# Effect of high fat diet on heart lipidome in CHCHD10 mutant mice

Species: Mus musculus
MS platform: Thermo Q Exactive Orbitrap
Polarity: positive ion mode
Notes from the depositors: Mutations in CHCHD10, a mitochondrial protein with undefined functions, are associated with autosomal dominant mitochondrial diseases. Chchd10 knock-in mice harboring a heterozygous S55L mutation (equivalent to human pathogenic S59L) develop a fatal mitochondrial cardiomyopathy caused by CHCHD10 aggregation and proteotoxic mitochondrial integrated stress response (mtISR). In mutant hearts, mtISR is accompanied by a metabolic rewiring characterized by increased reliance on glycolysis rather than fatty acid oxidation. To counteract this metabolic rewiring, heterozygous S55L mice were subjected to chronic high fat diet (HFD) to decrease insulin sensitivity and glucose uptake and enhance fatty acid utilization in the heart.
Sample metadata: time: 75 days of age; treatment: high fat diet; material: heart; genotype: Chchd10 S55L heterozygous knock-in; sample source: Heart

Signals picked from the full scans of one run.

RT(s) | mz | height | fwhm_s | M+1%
1377 | 855.7032 | 2.5e5 | 5 | -
1378 | 762.6599 | 4.0e6 | 16 | 58
1378 | 684.6129 | 2.1e6 | 13 | -
1378 | 810.7175 | 1.8e6 | 8 | 51
1378 | 893.7977 | 1.3e6 | 19 | -
1378 | 1004.8041 | 7.4e5 | 7 | 62
1378 | 838.6928 | 7.2e5 | 9 | 50
1378 | 676.9995 | 3.0e5 | 18 | -
1378 | 972.7686 | 2.6e5 | 6 | -
1378 | 731.6054 | 2.5e5 | 6 | -
1378 | 880.7575 | 2.4e5 | 5 | -
1378 | 695.0098 | 2.4e5 | 9 | -
1379 | 836.7317 | 3.3e6 | 16 | -
1379 | 269.2260 | 1.6e6 | 6 | -
1379 | 687.6267 | 9.7e5 | 6 | -
1379 | 838.7437 | 7.7e5 | 7 | 42
1379 | 1187.7498 | 7.3e5 | 7 | -
1379 | 871.7349 | 7.1e5 | 19 | -
1379 | 829.6950 | 6.4e5 | 6 | -
1379 | 549.4872 | 5.8e5 | 20 | -
1379 | 969.8340 | 5.1e5 | 5 | 76
1379 | 857.7572 | 4.8e5 | 7 | 72
1379 | 704.6546 | 4.8e5 | 5 | -
1379 | 826.7125 | 4.3e5 | 11 | 52
1379 | 972.8569 | 4.2e5 | 9 | -
1379 | 946.8426 | 3.7e5 | 8 | 49
1379 | 942.8084 | 3.6e5 | 19 | -
1379 | 1012.8277 | 2.4e5 | 5 | -
1380 | 789.6795 | 2.2e6 | 20 | -
1380 | 787.6035 | 2.2e6 | 43 | -
1380 | 722.6644 | 1.7e6 | 6 | 46
1380 | 761.5870 | 7.6e5 | 35 | -
1380 | 734.5681 | 4.7e5 | 16 | 42
1382 | 531.4076 | 3.0e6 | 244 | -
1382 | 809.4907 | 2.6e6 | 8 | 34
1382 | 632.4739 | 1.0e6 | 9 | -
1383 | 319.1899 | 1.4e6 | 8 | -
1383 | 696.6500 | 1.2e6 | 9 | 40
1383 | 725.5476 | 8.1e5 | 11 | -
1384 | 592.4434 | 4.5e6 | 7 | 12
1384 | 739.5655 | 3.9e6 | 8 | 70
1384 | 373.2368 | 3.6e6 | 9 | 14
1384 | 507.3464 | 3.1e6 | 9 | 44
1384 | 575.4085 | 3.1e6 | 9 | 50
1384 | 727.5653 | 2.9e6 | 9 | 52
1384 | 617.4550 | 2.4e6 | 9 | -
1384 | 823.6571 | 2.4e6 | 8 | 67
1384 | 563.4095 | 2.3e6 | 8 | 24
1384 | 549.3936 | 2.2e6 | 8 | 44
1384 | 521.3620 | 2.2e6 | 9 | -
1384 | 796.5695 | 2.0e6 | 7 | -
1384 | 611.5553 | 1.9e6 | 5 | -
1384 | 427.2838 | 1.9e6 | 7 | -
1384 | 477.4454 | 1.8e6 | 9 | -
1384 | 731.5750 | 1.7e6 | 8 | 31
1384 | 618.4585 | 1.6e6 | 7 | -
1384 | 313.2884 | 1.6e6 | 5 | -
1384 | 271.2414 | 1.4e6 | 5 | -
1384 | 469.3305 | 1.4e6 | 7 | -
1384 | 285.2571 | 1.4e6 | 5 | -
1384 | 396.3704 | 1.3e6 | 5 | -
1384 | 381.3509 | 1.2e6 | 6 | -
1384 | 687.5324 | 1.2e6 | 6 | -
1384 | 273.2572 | 6.2e5 | 9 | -
1384 | 421.3819 | 6.0e5 | 7 | -
1384 | 355.2263 | 5.2e5 | 5 | -
1384 | 353.3196 | 4.9e5 | 9 | -
1384 | 317.1745 | 4.0e5 | 7 | -
1384 | 303.1588 | 3.4e5 | 7 | -
1384 | 257.2257 | 3.1e5 | 9 | -
1385 | 699.5345 | 5.2e6 | 8 | 57
1385 | 777.6171 | 5.1e6 | 9 | 68
1385 | 763.6013 | 4.8e6 | 9 | 73
1385 | 838.6676 | 4.1e6 | 7 | -
1385 | 833.5834 | 3.6e6 | 11 | 62
1385 | 1143.3680 | 3.4e6 | 7 | 104
1385 | 327.3042 | 3.2e6 | 7 | 16
1385 | 599.5530 | 3.0e6 | 9 | 59
1385 | 1142.3660 | 3.0e6 | 8 | -
1385 | 545.5079 | 2.9e6 | 7 | 46
1385 | 331.1898 | 2.8e6 | 9 | -
1385 | 889.7674 | 2.6e6 | 12 | -
1385 | 685.5191 | 2.6e6 | 9 | 58
1385 | 796.7081 | 2.6e6 | 8 | -
1385 | 395.3665 | 2.2e6 | 7 | -
1385 | 387.2525 | 2.1e6 | 11 | 30
1385 | 481.3304 | 2.1e6 | 9 | 28
1385 | 463.4290 | 2.0e6 | 7 | -
1385 | 657.4880 | 2.0e6 | 8 | -
1385 | 495.3465 | 2.0e6 | 7 | 30
1385 | 413.2680 | 1.7e6 | 6 | -
1385 | 781.6105 | 1.7e6 | 6 | -
1385 | 585.5389 | 1.7e6 | 7 | 35
1385 | 409.3822 | 1.6e6 | 8 | -
1385 | 537.3914 | 1.6e6 | 6 | -
1385 | 439.2837 | 1.6e6 | 8 | -
1385 | 643.4717 | 1.4e6 | 7 | -
1385 | 259.2416 | 1.3e6 | 8 | -
1385 | 475.4295 | 1.1e6 | 9 | -
1385 | 543.4914 | 1.0e6 | 4 | -
